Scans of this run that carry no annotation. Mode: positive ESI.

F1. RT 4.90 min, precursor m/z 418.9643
183.108:59 219.049:148 249.082:832 250.001:140 258.024:64 299.021:74 305.025:65 333.038:54 355.202:173 357.062:60 358.087:90 359.015:78 367.081:54 368.759:60 369.051:82 381.063:93 382.229:88 383.073:54 383.903:59 385.047:91 386.191:64 387.059:201 388.144:86 399.055:197 400.102:280 401.087:999 401.267:101 402.086:372

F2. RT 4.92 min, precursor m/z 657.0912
486.100:137 487.085:78 504.116:70 621.070:91 622.112:72 639.166:999 640.114:336

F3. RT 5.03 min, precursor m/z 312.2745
109.025:63 115.057:61 117.070:167 121.071:43 136.060:49 143.034:112 145.027:712 145.995:43 161.105:58 162.001:131 175.021:59 176.029:108 177.018:999 177.929:51 188.057:182 191.986:117 218.029:138 234.957:55 267.056:54 268.019:43 270.084:49 280.001:48 282.011:45 283.012:48 294.905:60 295.134:55 296.011:44 297.064:52

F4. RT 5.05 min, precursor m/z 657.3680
486.064:44 487.106:59 504.083:61 620.111:52 621.120:168 622.075:112 639.159:999 640.125:254 640.536:35

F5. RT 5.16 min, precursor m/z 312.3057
116.966:55 123.137:56 136.013:105 143.011:83 145.055:541 160.043:91 175.122:102 176.955:999 186.959:100 188.056:153 218.097:138 239.020:76 250.917:58 252.018:64 266.081:101 266.963:79 271.077:86 276.050:62 278.993:65 279.997:102 284.154:58 293.131:270 293.844:72 294.054:167 294.264:59 294.953:100 296.084:83 297.182:56

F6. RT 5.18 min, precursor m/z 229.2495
107.020:74 108.895:128 114.053:95 125.991:215 154.990:235 173.084:197 180.933:206 181.116:526 182.995:349 184.954:530 186.959:95 198.904:112 201.114:94 209.049:999 209.260:213 209.810:168 210.180:249 211.056:480 211.146:126 225.022:159

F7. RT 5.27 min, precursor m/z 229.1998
109.065:168 156.928:75 173.103:199 180.115:119 181.087:410 182.908:145 184.108:149 184.926:187 193.178:104 196.116:157 198.930:173 209.030:999 209.191:791 210.222:505 210.880:84 211.214:167 213.005:183 226.960:187

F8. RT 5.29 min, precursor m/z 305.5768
240.962:160 274.934:999 275.890:85 276.884:197 287.034:62 287.869:57

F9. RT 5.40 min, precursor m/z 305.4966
131.959:31 153.018:31 169.084:30 216.068:53 222.022:35 227.897:33 229.003:42 240.985:177 241.931:34 245.072:49 245.990:63 250.272:33 257.976:59 262.039:35 269.030:30 272.276:34 274.910:999 275.972:125 276.984:35 277.179:36 286.185:93 287.154:282 288.168:134

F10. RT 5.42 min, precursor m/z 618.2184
357.099:158 358.131:46 460.141:31 481.135:999 482.121:193 483.132:32 488.128:308 489.034:92

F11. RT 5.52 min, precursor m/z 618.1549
256.047:43 297.081:63 298.066:133 299.140:48 315.117:92 357.115:416 358.104:95 364.028:52 422.018:43 453.073:41 454.067:35 460.192:81 461.112:64 462.189:44 479.119:58 480.175:132 481.107:999 482.067:191 483.108:76 487.267:67 488.119:797 489.116:199 490.077:31 532.124:37 600.130:40

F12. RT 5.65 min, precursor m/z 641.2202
460.172:32 461.160:31 486.123:169 487.133:81 488.138:164 489.119:87 504.061:51 621.234:71 622.154:43 623.166:999 624.098:317

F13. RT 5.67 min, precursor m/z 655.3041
458.108:47 461.982:40 476.213:37 485.180:35 492.135:999 493.169:309 494.153:46 502.100:55 511.178:33 560.554:35 592.134:33 594.192:37 594.803:49 617.830:46 618.058:33 619.076:131 620.023:66 635.627:31 636.011:91 636.221:62 637.047:268 638.080:101 638.276:56 639.172:30 644.491:33

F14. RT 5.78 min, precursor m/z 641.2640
258.998:30 338.065:41 354.101:31 460.111:110 461.134:72 486.110:93 487.077:47 488.119:93 489.063:68 503.048:35 580.090:38 595.932:30 609.103:32 621.198:46 622.153:224 623.121:999 624.138:286 625.107:52

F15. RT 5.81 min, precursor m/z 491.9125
187.020:168 201.061:254 305.069:172 325.070:258 337.069:999 338.063:362 354.057:594 355.032:704 355.980:243 366.132:171 370.088:110 408.091:100 430.086:357 431.066:104 432.220:288 433.010:127 454.962:209 455.901:100 458.142:101 459.196:142 460.132:529 461.061:293 462.098:124 472.110:447 473.162:226 474.124:521 474.672:168 475.141:294

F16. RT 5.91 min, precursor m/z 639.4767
296.082:65 308.024:61 310.063:80 323.097:95 351.067:213 352.005:72 353.167:63 361.987:56 414.055:68 430.151:45 454.075:111 458.146:192 459.174:52 460.134:176 484.111:73 485.161:51 486.104:647 487.076:223 488.049:64 497.133:63 504.078:338 505.111:139 506.132:58 589.136:205 604.085:52 621.148:999 622.140:361 623.150:190

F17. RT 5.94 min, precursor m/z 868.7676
380.305:90 704.400:38 722.406:59 849.452:30 850.483:999 850.703:102 851.460:557 852.454:123 866.378:95

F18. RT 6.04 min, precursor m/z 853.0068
380.324:33 398.302:245 399.328:76 706.414:999 706.647:60 707.392:472 708.396:123

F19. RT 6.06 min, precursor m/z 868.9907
366.339:42 380.213:31 398.366:547 399.292:166 560.431:44 706.412:743 707.403:399 708.361:105 722.390:999 722.712:42 723.385:336 724.331:122 724.542:36

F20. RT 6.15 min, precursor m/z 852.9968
398.317:222 399.322:65 706.420:999 707.374:441 708.396:85

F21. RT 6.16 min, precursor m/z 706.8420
380.304:70 398.308:463 399.296:120 560.369:999 561.336:382 562.336:75

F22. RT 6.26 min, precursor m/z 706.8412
380.335:79 398.313:582 399.289:181 560.367:999 561.354:452 562.354:86

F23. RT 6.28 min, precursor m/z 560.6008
307.131:66 333.066:74 353.197:43 366.240:58 378.898:43 380.292:205 381.424:79 382.088:54 397.773:56 398.331:999 399.297:285 400.316:52 401.241:45 429.077:77 435.274:64 440.178:49 460.022:65 499.196:45 513.039:58 513.223:72 523.931:57 525.857:49 542.053:42 542.257:45 543.075:67 544.177:97 544.423:63 552.241:68

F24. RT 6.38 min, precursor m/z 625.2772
200.992:48 272.074:36 364.081:59 460.170:119 461.148:34 462.140:218 463.141:62 488.104:999 489.079:265 490.167:33

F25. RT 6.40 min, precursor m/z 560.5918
265.151:49 287.127:89 380.309:197 398.332:999 399.275:279 399.670:53 400.173:295 401.174:50 469.241:64 498.991:68 499.882:52 500.211:71 502.141:62 508.238:57 515.164:59 523.136:78 524.077:69 525.040:53 529.244:53 532.801:51 541.142:141 542.167:137 543.051:101 543.277:138 544.129:138 544.983:84 545.784:75 550.962:60

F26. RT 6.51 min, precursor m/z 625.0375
201.041:69 272.168:37 310.018:34 325.082:79 338.078:40 351.092:163 352.026:49 364.025:60 460.111:263 460.329:47 461.177:88 462.135:266 463.114:75 486.100:440 487.122:192 488.098:999 489.062:269 499.113:31 560.045:32 563.222:34 580.025:31 583.105:31 591.071:39 605.102:49 606.132:76 607.089:39

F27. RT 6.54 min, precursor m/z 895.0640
380.300:50 396.344:39 398.314:259 399.329:94 560.381:42 588.330:90 688.429:58 706.438:519 707.377:252 734.437:893 735.409:367 736.421:58 748.407:999 749.463:465 750.366:89 764.377:53 765.381:40 833.356:39 834.473:775 835.443:333 836.458:83 845.695:44 875.284:42 875.824:38 876.082:38 876.382:59 877.301:41 892.514:94

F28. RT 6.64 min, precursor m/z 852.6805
380.314:36 398.333:194 399.307:45 560.282:30 706.425:999 707.395:406 708.442:107

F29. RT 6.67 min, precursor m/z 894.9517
672.385:37 748.435:999 749.403:521 750.509:83 834.518:59 835.416:41

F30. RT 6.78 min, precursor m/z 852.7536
380.298:43 398.342:203 399.344:60 706.443:999 707.416:447 708.404:67 849.493:30 850.520:48

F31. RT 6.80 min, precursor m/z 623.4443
265.003:59 291.037:61 293.061:92 297.050:165 298.109:52 307.042:322 323.030:129 325.087:672 349.059:45 351.050:152 352.075:58 364.095:41 366.087:64 393.145:269 394.088:86 454.137:42 460.134:316 461.133:93 462.161:999 486.094:187 487.114:94 488.109:397 517.249:44 561.967:59 588.146:52 604.164:64 606.083:93 607.138:59

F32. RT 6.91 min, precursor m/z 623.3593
200.998:54 264.978:68 297.113:88 325.081:157 349.019:170 350.000:92 351.043:107 364.073:56 393.114:73 460.144:267 461.118:84 462.206:337 486.101:999 487.120:280 488.121:420 509.606:62 539.830:57 560.888:61 561.272:69 562.367:64 563.037:57 586.050:54 586.838:77 604.078:135 604.386:65 605.263:90 606.037:121 606.275:55

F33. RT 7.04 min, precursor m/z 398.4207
126.109:181 141.029:209 147.080:326 152.147:162 157.079:925 159.094:411 161.088:141 169.002:161 171.083:160 175.058:243 178.128:155 185.155:146 197.146:221 198.050:260 199.041:174 225.241:189 239.063:170 253.142:888 254.107:170 271.039:147 327.228:999 328.271:207 340.234:145 379.137:143 381.346:145 382.243:593 383.244:920 396.283:722

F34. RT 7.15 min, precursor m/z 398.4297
129.058:148 143.041:178 145.111:244 147.114:145 157.103:430 159.022:592 183.016:208 195.024:158 197.110:150 198.039:168 210.897:134 253.125:231 271.228:365 274.178:199 310.053:280 324.209:146 327.235:999 334.999:152 338.087:131 342.288:197 379.885:275 380.274:428 381.205:306 382.218:481 383.203:404 387.467:177 396.333:716 396.719:131

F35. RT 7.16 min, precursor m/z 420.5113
136.013:999 137.022:212 250.026:147 268.021:101 403.088:33

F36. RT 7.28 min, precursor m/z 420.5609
136.031:101 137.023:999 153.134:53 233.021:107 285.098:233 401.118:55 402.194:40 403.145:60

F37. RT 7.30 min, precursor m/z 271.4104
124.877:149 128.965:281 154.987:184 156.146:298 157.112:314 185.050:242 186.038:186 187.032:354 197.045:199 203.126:150 213.023:383 216.102:257 217.146:344 224.025:231 225.181:148 225.876:420 228.922:358 232.940:200 235.092:209 246.741:166 249.116:198 251.106:401 252.178:180 252.762:200 253.093:999 254.146:544 261.765:337 264.757:178

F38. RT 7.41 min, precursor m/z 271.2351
121.123:195 135.007:176 144.084:173 146.070:140 149.053:137 152.029:120 163.127:120 169.025:225 181.178:157 183.068:190 191.004:169 205.085:155 214.202:140 215.040:134 217.168:176 225.023:279 226.987:206 231.052:166 232.955:315 235.072:508 241.155:184 242.866:152 243.091:141 251.113:999 252.063:712 253.122:577 254.010:210 257.903:212

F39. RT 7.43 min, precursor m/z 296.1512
109.039:66 112.111:69 121.126:101 123.134:116 134.988:75 150.968:90 153.030:108 158.053:54 165.167:75 168.041:111 172.068:106 186.978:141 196.928:63 203.991:72 210.140:64 235.974:55 241.119:86 250.165:68 258.075:55 259.237:86 263.085:133 264.031:61 267.006:82 272.091:61 276.234:101 277.158:964 278.171:999 279.066:174

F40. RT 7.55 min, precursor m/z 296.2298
101.091:78 124.961:59 139.125:60 148.989:68 151.009:77 159.107:72 163.016:116 181.011:141 183.009:62 187.127:68 189.003:68 210.068:82 231.096:89 233.139:89 235.078:112 236.116:78 237.990:84 243.120:121 250.269:166 259.208:115 271.753:96 273.760:63 276.037:169 276.292:149 277.118:999 277.336:120 278.232:773 279.246:338

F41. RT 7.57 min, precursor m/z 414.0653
201.145:188 209.115:230 212.106:350 245.928:201 264.022:222 277.274:210 278.162:254 285.181:250 295.177:999 296.126:478 298.224:183 350.193:195 367.131:209 375.310:212 376.013:185 377.096:229 378.126:418 379.189:257 382.265:309 385.084:290 390.728:458 394.269:968 395.031:527 395.221:748 396.221:923 397.219:295 404.240:283 412.215:247

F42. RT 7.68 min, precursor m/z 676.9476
288.113:222 289.072:36 301.054:84 306.121:577 307.094:75 359.193:61 372.186:61 377.107:59 506.129:59 524.182:999 525.174:228 584.179:313 585.179:80 638.994:35 657.009:38 658.193:43 659.219:82 660.203:39

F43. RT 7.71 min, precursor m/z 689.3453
272.042:82 300.047:65 318.118:469 345.061:150 380.086:75 389.135:73 536.196:999 537.147:224 544.659:99 624.885:121 627.923:72 641.861:62 642.161:85 643.141:62 643.940:62 651.924:104 652.124:79 652.984:112 654.130:99 654.615:56 656.118:60 665.334:56 670.116:64 670.366:128 671.156:130 671.305:77 671.925:61 672.191:188

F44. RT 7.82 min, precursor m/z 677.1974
457.897:275 505.116:291 524.224:999 533.618:356 549.171:355 612.850:596 614.204:451 615.210:298 616.833:288 617.420:333 617.848:374 629.630:280 630.275:377 637.074:284 638.043:437 639.041:361 640.045:385 640.865:317 641.167:297 642.039:543 653.508:364 657.471:822 658.919:376 659.181:494 660.166:729 661.315:281 661.866:302 665.934:297

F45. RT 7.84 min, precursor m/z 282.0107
109.121:79 111.129:93 121.098:70 135.109:99 149.142:158 153.072:195 163.058:116 165.174:72 167.987:58 177.013:179 178.918:79 180.039:999 181.113:85 181.994:132 194.930:54 205.107:87 221.024:142 226.219:88 247.214:416 249.057:58 252.075:85 260.926:55 262.229:95 263.088:383 264.164:54 265.181:599 265.984:81 275.025:52

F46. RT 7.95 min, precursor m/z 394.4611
133.086:999 145.046:269 172.990:230 199.082:435 200.082:268 207.029:327 239.239:204 249.163:262 251.060:463 267.119:582 268.155:673 268.955:201 269.155:236 289.102:185 294.217:184 295.260:220 297.074:191 333.154:318 335.362:231 336.155:215 338.204:199 339.137:179 375.148:923 375.689:232 376.210:384 377.170:760 378.233:464 379.224:430

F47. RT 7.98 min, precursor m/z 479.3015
321.084:298 322.132:43 323.166:39 335.092:34 349.132:999 350.099:131 380.056:36 443.983:31 456.732:42 460.103:54 460.314:35 460.961:39 461.204:87 462.098:56 463.090:52

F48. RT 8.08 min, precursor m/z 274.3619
102.086:150 106.092:172 230.244:90 256.213:999 257.235:87

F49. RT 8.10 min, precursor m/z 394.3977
199.093:187 210.954:207 238.895:339 241.227:195 249.217:251 251.140:250 264.106:219 267.106:445 268.110:999 269.146:547 270.078:275 277.131:332 281.019:182 291.120:202 309.166:419 332.239:214 335.268:250 337.022:616 338.057:183 338.881:307 352.015:312 358.244:320 359.132:312 375.316:918 376.121:575 377.059:527 377.365:244 379.274:249

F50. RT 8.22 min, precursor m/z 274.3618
106.075:188 123.063:32 171.055:46 172.209:31 173.117:31 197.115:31 199.192:31 209.773:43 212.219:886 213.137:102 215.061:60 227.905:161 229.848:61 237.060:37 241.053:41 245.010:113 254.175:124 255.075:235 256.234:999 257.195:145 262.216:60

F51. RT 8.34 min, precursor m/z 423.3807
206.929:57 223.014:446 236.116:46 240.866:36 251.053:46 258.959:82 277.073:319 278.048:42 283.150:36 295.072:881 296.176:132 307.086:42 341.178:37 351.091:999 352.159:102 357.209:44 361.046:62 367.428:43 369.105:668 370.066:159 376.991:37 389.960:40 403.077:154 403.279:73 404.202:104 405.194:238 405.928:43 406.242:107

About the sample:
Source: Fungi
Instrument: amaZon X
Study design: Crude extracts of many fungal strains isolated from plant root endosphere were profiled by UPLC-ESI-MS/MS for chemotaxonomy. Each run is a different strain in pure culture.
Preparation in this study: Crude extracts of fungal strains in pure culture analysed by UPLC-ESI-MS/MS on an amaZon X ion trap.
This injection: material: crude extract of pure fungal culture; method: UPLC-ESI-MS/MS, amaZon X; setting: root endosphere isolate
Title: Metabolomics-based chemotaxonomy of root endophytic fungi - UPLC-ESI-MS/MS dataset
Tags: Endophytes, Fungi
